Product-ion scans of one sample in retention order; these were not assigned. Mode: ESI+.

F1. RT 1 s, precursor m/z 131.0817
{"peakList": [[131.082, 100], [85.077, 88], [90.056, 38], [114.055, 24], [89.941, 22], [107.951, 18], [86.061, 15], [125.961, 11], [113.071, 7], [87.092, 6], [96.045, 3], [98.048, 3], [98.084, 2], [89.060, 1], [103.076, 1], [113.963, 1], [95.086, 1]]}

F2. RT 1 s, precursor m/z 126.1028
{"peakList": [[84.960, 100], [126.103, 42], [109.077, 32], [84.056, 32], [82.066, 13], [86.084, 12], [102.949, 12], [102.971, 11], [85.077, 9], [83.061, 8], [84.938, 7], [99.092, 6], [81.046, 3], [97.077, 2], [120.981, 2]]}

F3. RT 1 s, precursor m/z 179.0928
{"peakList": [[137.082, 100], [95.061, 18], [179.093, 15], [155.975, 7], [120.056, 3], [161.083, 3], [137.965, 2]]}

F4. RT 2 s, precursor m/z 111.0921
{"peakList": [[111.092, 100], [88.005, 24], [84.081, 15], [94.066, 9], [97.010, 9], [93.071, 8], [96.069, 5], [83.061, 4], [91.055, 4], [83.050, 4], [95.050, 1], [84.045, 1], [83.086, 1], [81.071, 1], [79.000, 1]]}

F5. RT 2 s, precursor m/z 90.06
{"peakList": [[88.005, 100], [87.005, 94], [78.000, 20], [84.947, 11], [79.000, 4], [79.019, 3]]}

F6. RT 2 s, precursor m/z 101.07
{"peakList": [[101.071, 100], [83.050, 81], [83.061, 20], [89.003, 19], [84.045, 13], [90.001, 10], [98.008, 5], [84.069, 4], [83.086, 4], [84.081, 2], [99.007, 1], [84.090, 1], [94.126, 1]]}

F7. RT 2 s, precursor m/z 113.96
{"peakList": [[90.948, 100], [91.058, 12], [108.959, 8], [87.056, 5], [79.055, 4], [97.077, 4], [86.061, 4], [96.081, 3], [81.045, 2], [100.944, 1]]}

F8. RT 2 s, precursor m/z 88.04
{"peakList": [[88.040, 100], [86.007, 28], [85.007, 12], [77.002, 6]]}

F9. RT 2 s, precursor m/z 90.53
{"peakList": [[88.005, 100], [79.019, 9], [84.946, 6], [79.000, 5], [87.005, 3]]}

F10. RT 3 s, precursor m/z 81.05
{"peakList": [[79.055, 100], [79.019, 9]]}

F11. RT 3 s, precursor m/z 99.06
{"peakList": [[87.005, 100], [81.071, 95], [88.005, 89], [97.010, 40], [82.066, 23], [79.055, 23], [77.999, 18], [90.948, 12], [81.045, 9], [96.010, 8], [82.029, 6], [79.000, 3], [81.034, 1]]}

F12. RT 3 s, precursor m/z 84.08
{"peakList": [[84.056, 100], [84.064, 64], [84.045, 27], [83.976, 5], [83.061, 2], [83.050, 1]]}

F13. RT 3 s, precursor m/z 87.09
{"peakList": [[87.092, 100], [85.007, 12], [77.999, 2]]}

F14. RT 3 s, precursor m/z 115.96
{"peakList": [[93.037, 100], [75.027, 91], [92.949, 74], [75.056, 23], [88.076, 11], [99.056, 10], [99.971, 6], [98.061, 6], [110.959, 3], [113.964, 3]]}

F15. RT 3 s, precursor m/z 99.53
{"peakList": [[88.005, 100], [97.010, 45], [81.071, 30], [79.055, 5], [78.999, 5], [85.040, 5], [82.066, 5], [81.045, 2], [83.086, 2], [82.029, 2], [87.005, 1], [84.946, 1]]}

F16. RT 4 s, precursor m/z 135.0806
{"peakList": [[107.086, 100], [135.080, 85], [107.050, 38], [94.053, 29], [79.055, 27], [93.045, 26], [95.050, 22], [93.071, 21], [91.055, 9], [75.056, 9], [105.070, 9], [87.056, 3], [113.964, 3], [105.045, 2], [119.086, 2]]}

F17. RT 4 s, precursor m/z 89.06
{"peakList": [[87.005, 100], [77.999, 29], [86.007, 4], [89.060, 2], [84.003, 2]]}

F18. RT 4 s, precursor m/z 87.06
{"peakList": [[85.008, 100], [78.000, 14], [76.002, 8]]}

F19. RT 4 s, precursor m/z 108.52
{"peakList": [[81.071, 100], [80.058, 34], [81.034, 29], [88.005, 29], [79.055, 25], [82.066, 8], [86.007, 8], [97.010, 7], [94.042, 6], [91.055, 4], [93.071, 4], [91.887, 4]]}

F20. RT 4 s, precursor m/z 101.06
{"peakList": [[83.050, 100], [101.061, 42], [89.003, 29], [83.061, 20], [84.045, 13], [90.001, 13], [98.008, 11], [83.086, 7], [99.007, 5], [84.069, 5], [84.081, 4], [86.044, 2], [79.997, 1], [86.085, 1]]}

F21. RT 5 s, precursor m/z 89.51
{"peakList": [[87.005, 100], [77.999, 29], [75.497, 6], [87.506, 3], [86.506, 1]]}

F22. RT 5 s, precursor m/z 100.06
{"peakList": [[88.005, 100], [89.003, 71], [97.010, 34], [85.040, 34], [98.008, 23], [83.086, 20], [82.074, 13], [83.061, 6], [79.000, 5], [86.004, 2], [80.058, 2], [75.946, 1], [79.997, 1], [80.008, 1], [76.934, 1], [76.995, 1]]}

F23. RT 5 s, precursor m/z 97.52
{"peakList": [[86.007, 100], [81.045, 38], [90.948, 34], [77.002, 18], [80.050, 7], [82.053, 7], [88.953, 7], [79.055, 7], [95.012, 6], [88.005, 4], [87.917, 3]]}

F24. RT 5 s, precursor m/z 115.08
{"peakList": [[97.065, 100], [90.948, 14], [79.055, 10], [91.949, 10], [98.061, 8], [98.048, 7], [97.102, 4], [82.053, 4], [97.029, 3], [87.045, 2]]}

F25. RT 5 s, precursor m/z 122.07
{"peakList": [[122.072, 100], [116.967, 44], [95.061, 44], [81.045, 42], [80.946, 35], [82.053, 23], [98.956, 12], [94.074, 3], [84.960, 2], [105.045, 2], [79.030, 1], [93.070, 1]]}

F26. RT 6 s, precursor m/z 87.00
{"peakList": [[85.008, 100], [77.999, 48]]}

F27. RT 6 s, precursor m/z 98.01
{"peakList": [[87.005, 100], [77.999, 19], [90.948, 11], [96.010, 10], [86.007, 3], [81.045, 2], [95.086, 1]]}

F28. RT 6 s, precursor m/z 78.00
{"peakList": [[75.497, 100], [77.999, 67]]}

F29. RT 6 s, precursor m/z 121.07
{"peakList": [[93.070, 100], [91.055, 24], [88.953, 8], [95.050, 8], [115.971, 7], [81.045, 6], [79.055, 3], [103.055, 3], [105.070, 3], [79.950, 3], [105.045, 3], [111.969, 2], [96.032, 2], [116.031, 2]]}

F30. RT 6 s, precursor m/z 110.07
{"peakList": [[87.005, 100], [85.007, 38], [77.999, 24], [110.072, 22], [96.010, 6], [105.004, 6], [100.025, 4], [90.948, 3], [76.002, 3], [82.053, 2], [82.014, 2], [94.013, 2]]}

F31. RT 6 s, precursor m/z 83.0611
{"peakList": [[83.061, 100], [80.035, 1], [77.999, 1]]}

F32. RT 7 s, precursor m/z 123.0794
{"peakList": [[82.053, 100], [90.948, 95], [113.964, 57], [99.949, 41], [79.055, 30], [81.071, 26], [115.943, 13], [95.050, 8], [89.941, 8], [123.080, 7], [117.959, 6], [105.034, 6], [95.086, 5], [108.959, 5], [107.951, 5], [117.967, 4], [114.960, 1], [100.944, 1]]}

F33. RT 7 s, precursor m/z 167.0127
{"peakList": [[125.082, 100], [149.024, 46], [121.101, 13], [143.967, 13], [107.086, 9], [84.960, 9], [139.076, 9], [149.133, 4], [111.093, 3], [109.065, 3], [83.050, 3], [149.096, 3], [123.081, 2], [111.045, 2], [79.055, 2], [95.087, 2], [93.071, 2], [111.081, 2]]}

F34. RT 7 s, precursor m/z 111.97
{"peakList": [[83.061, 100], [86.024, 19], [97.040, 18], [94.074, 15], [95.061, 13], [110.063, 12], [84.046, 10], [95.024, 9]]}

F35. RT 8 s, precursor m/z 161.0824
{"peakList": [[161.083, 100], [120.056, 68], [93.045, 33], [121.064, 17], [119.061, 14], [134.071, 13], [96.045, 12], [95.061, 11], [79.030, 9], [133.065, 6], [92.050, 6], [111.056, 5], [117.070, 4], [108.056, 3], [107.061, 3], [136.051, 3], [105.070, 1], [80.050, 1]]}

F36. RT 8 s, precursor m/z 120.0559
{"peakList": [[120.056, 100], [79.030, 51], [93.045, 35], [105.070, 18], [92.058, 6], [91.055, 3]]}

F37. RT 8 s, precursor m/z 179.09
{"peakList": [[137.082, 100], [95.061, 19], [179.093, 14], [161.083, 4], [120.056, 3], [110.072, 2], [96.056, 1]]}

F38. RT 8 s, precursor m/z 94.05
{"peakList": [[94.053, 100], [92.058, 3], [79.055, 2]]}

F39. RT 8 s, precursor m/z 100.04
{"peakList": [[85.040, 100], [83.086, 26], [82.074, 19], [100.040, 17], [80.058, 2]]}

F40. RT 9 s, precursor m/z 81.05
{"peakList": [[79.055, 100]]}

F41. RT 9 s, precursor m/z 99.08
{"peakList": [[88.005, 100], [87.005, 57], [97.010, 26], [81.071, 22], [77.999, 16], [90.948, 8], [99.081, 7], [79.000, 6], [79.055, 4], [96.010, 3], [80.946, 3], [84.946, 2]]}

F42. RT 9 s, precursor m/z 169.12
{"peakList": [[107.086, 100], [151.112, 39], [109.102, 19], [93.071, 16], [123.117, 14], [95.086, 13], [169.123, 11], [81.071, 6], [113.964, 5], [109.066, 4], [142.898, 3], [86.964, 3], [140.983, 3], [125.965, 3]]}

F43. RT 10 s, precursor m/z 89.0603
{"peakList": [[87.005, 100], [77.999, 21], [86.007, 4]]}

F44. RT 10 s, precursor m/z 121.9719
{"peakList": [[116.967, 100], [80.946, 79], [98.956, 22]]}

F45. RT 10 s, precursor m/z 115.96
{"peakList": [[75.027, 100], [93.037, 78], [92.949, 53], [88.077, 5], [111.887, 4]]}

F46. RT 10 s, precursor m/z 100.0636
{"peakList": [[88.005, 100], [89.003, 64], [97.010, 40], [83.086, 34], [98.008, 28], [86.004, 19], [82.074, 7], [95.009, 3], [78.999, 3], [81.945, 2], [76.999, 2], [77.989, 2]]}

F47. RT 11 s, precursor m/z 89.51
{"peakList": [[87.005, 100], [77.999, 32], [75.497, 6], [87.506, 3], [84.502, 1]]}

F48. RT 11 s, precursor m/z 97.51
{"peakList": [[86.007, 100], [90.948, 30], [77.002, 28], [88.953, 11], [79.950, 6], [95.013, 4], [79.055, 3], [75.920, 2]]}

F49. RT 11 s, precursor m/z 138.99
{"peakList": [[115.970, 100], [138.986, 68], [79.950, 27], [116.972, 13], [97.960, 10], [121.029, 7], [114.971, 3], [83.050, 3], [121.102, 3], [93.071, 2], [97.065, 2], [95.086, 2], [98.962, 2]]}

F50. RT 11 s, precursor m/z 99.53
{"peakList": [[88.005, 100], [97.010, 30], [81.071, 21], [80.946, 6], [87.005, 5], [79.055, 5], [79.000, 4], [83.086, 4], [86.004, 4], [90.948, 3], [81.946, 1], [79.019, 1], [76.999, 1]]}

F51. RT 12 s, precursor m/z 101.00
{"peakList": [[83.050, 100], [89.003, 47], [98.008, 13], [90.001, 9], [83.086, 3], [82.943, 2], [83.014, 2]]}

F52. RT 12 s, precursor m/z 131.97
{"peakList": [[90.904, 100], [122.020, 70], [113.964, 48], [99.004, 26], [90.948, 21], [121.967, 16], [89.940, 15], [108.914, 14], [108.951, 12], [116.967, 11], [90.940, 9], [107.951, 6], [86.097, 6], [125.961, 6], [131.967, 3], [86.036, 3], [108.958, 2]]}

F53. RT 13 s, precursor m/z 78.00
{"peakList": [[75.497, 100], [77.999, 46]]}

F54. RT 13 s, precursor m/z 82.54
{"peakList": [[80.035, 100], [75.497, 36]]}

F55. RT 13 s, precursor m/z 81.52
{"peakList": [[79.019, 100], [79.055, 79]]}

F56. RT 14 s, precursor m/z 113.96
{"peakList": [[90.948, 100], [108.959, 5], [91.058, 3], [96.081, 2], [86.061, 2], [79.055, 2], [85.918, 1]]}

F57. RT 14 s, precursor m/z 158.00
{"peakList": [[125.003, 100], [106.992, 91], [97.008, 26], [78.998, 11], [111.969, 6], [113.964, 4], [158.003, 4], [102.092, 2]]}

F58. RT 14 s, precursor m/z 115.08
{"peakList": [[97.065, 100], [90.948, 19], [91.949, 18], [87.045, 5], [79.055, 5], [97.029, 4], [97.102, 4]]}

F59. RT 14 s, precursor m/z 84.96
{"peakList": [[84.960, 100], [85.029, 17], [85.065, 13]]}

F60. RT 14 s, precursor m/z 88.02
{"peakList": [[86.008, 100], [77.002, 24], [88.022, 20], [79.018, 17], [85.007, 6], [76.998, 6], [79.023, 6]]}

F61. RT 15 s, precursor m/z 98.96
{"peakList": [[87.005, 100], [80.946, 23], [81.071, 19], [78.000, 16], [88.005, 9], [96.010, 8], [90.948, 7], [98.956, 5], [97.010, 5], [79.055, 4]]}

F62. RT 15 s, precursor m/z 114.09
{"peakList": [[90.948, 100], [114.092, 55], [108.959, 8], [91.058, 3], [79.055, 2], [96.081, 1]]}

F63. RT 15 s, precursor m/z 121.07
{"peakList": [[93.070, 100], [115.970, 96], [79.950, 73], [97.960, 23], [91.055, 17], [95.050, 9], [103.055, 6], [79.055, 3], [80.946, 3], [105.071, 2]]}

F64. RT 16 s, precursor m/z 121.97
{"peakList": [[116.967, 100], [80.946, 77], [98.956, 22]]}

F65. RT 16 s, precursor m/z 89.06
{"peakList": [[87.005, 100], [77.999, 28], [86.008, 3], [77.002, 2], [89.060, 1]]}

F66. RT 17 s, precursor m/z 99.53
{"peakList": [[88.005, 100], [81.071, 49], [97.010, 36], [80.946, 19], [87.005, 11], [86.004, 11], [83.086, 9], [79.055, 9], [76.999, 5], [79.019, 5], [79.000, 3], [81.946, 2], [77.999, 2], [95.010, 1], [90.948, 1], [90.888, 1], [81.018, 1]]}

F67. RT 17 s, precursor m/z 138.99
{"peakList": [[115.970, 100], [138.986, 74], [79.950, 27], [97.960, 13], [121.029, 10], [116.973, 7], [114.971, 4], [93.070, 3], [121.102, 3], [83.050, 2], [95.086, 2], [97.065, 1]]}

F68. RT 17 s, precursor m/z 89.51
{"peakList": [[87.005, 100], [77.999, 28], [75.497, 5], [87.506, 3]]}

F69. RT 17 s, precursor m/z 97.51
{"peakList": [[86.007, 100], [90.948, 31], [77.002, 23], [79.950, 15], [79.055, 15], [88.953, 11], [76.998, 4], [95.012, 4], [79.022, 3], [82.988, 3]]}

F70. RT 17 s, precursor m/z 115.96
{"peakList": [[93.037, 100], [75.027, 85], [92.948, 18], [79.949, 5], [113.964, 5], [88.076, 5], [98.069, 4], [90.949, 4]]}

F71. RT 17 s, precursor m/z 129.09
{"peakList": [[83.086, 100], [88.969, 89], [111.081, 62], [87.945, 35], [129.091, 34], [105.956, 30], [123.966, 10], [83.050, 9], [114.972, 8], [89.940, 7], [93.071, 6], [101.060, 6], [111.117, 6], [103.944, 5], [87.045, 5], [107.952, 4], [82.942, 4]]}

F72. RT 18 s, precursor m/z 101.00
{"peakList": [[83.050, 100], [89.003, 21], [98.008, 9], [82.942, 3], [83.086, 3], [101.004, 3], [90.001, 2]]}

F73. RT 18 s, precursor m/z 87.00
{"peakList": [[77.999, 100], [85.008, 44]]}

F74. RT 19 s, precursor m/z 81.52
{"peakList": [[79.055, 100], [79.019, 53]]}

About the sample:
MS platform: Q Exactive
Study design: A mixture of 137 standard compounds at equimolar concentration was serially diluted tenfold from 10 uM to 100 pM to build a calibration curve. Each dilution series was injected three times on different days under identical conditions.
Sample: method: Q Exactive; material: mixture of 137 standard compounds; dose: 1 nM; run type: standard
Data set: 137 Standarts QE No Background
